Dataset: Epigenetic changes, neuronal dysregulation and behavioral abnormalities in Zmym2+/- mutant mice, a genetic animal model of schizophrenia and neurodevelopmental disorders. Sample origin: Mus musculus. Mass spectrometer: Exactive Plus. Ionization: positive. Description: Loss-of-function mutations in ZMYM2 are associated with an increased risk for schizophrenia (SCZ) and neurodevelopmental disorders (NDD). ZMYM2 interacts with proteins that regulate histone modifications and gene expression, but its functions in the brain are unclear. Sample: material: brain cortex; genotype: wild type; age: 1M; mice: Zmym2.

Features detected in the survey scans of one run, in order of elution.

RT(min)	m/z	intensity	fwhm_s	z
7.44	379.321	1.2e5	9	-
7.44	299.258	1.1e5	12	-
7.44	798.566	1.1e5	8	1
7.44	712.572	1.0e5	7	-
7.44	567.463	1.0e5	7	-
7.44	710.557	9.7e4	9	-
7.44	814.560	8.2e4	3	-
7.44	641.555	7.8e4	7	-
7.44	341.305	5.5e5	7	1
7.44	542.478	2.5e5	8	-
7.44	497.419	2.2e5	5	-
7.44	776.580	2.2e5	5	1
7.44	425.363	2.2e5	10	-
7.44	612.520	2.1e5	10	1
7.44	556.458	2.0e5	10	-
7.44	570.474	1.8e5	9	-
7.44	439.378	1.8e5	11	1
7.44	397.332	1.7e5	11	-
7.44	413.326	1.5e5	7	-
7.44	500.395	1.3e5	9	-
7.44	332.288	1.3e5	11	-
7.44	552.197	1.2e5	3	1
7.44	507.441	1.2e5	7	-
7.44	365.305	1.1e5	14	-
7.44	416.337	1.0e5	9	-
7.44	728.566	1.0e5	7	-
7.44	668.511	9.4e4	8	-
7.44	581.478	8.9e4	7	-
7.44	614.463	8.5e4	6	-
7.44	712.536	8.1e4	2	-
7.44	622.445	7.9e4	1	-
7.44	507.404	7.8e4	9	-
7.44	496.444	7.7e4	11	-
7.44	577.483	7.4e4	1	-
7.44	529.458	7.3e4	37	-
7.44	472.436	4.5e5	7	-
7.44	376.342	4.4e5	5	1
7.44	441.394	2.5e5	6	-
7.44	525.451	2.3e5	7	-
7.44	385.331	2.2e5	7	-
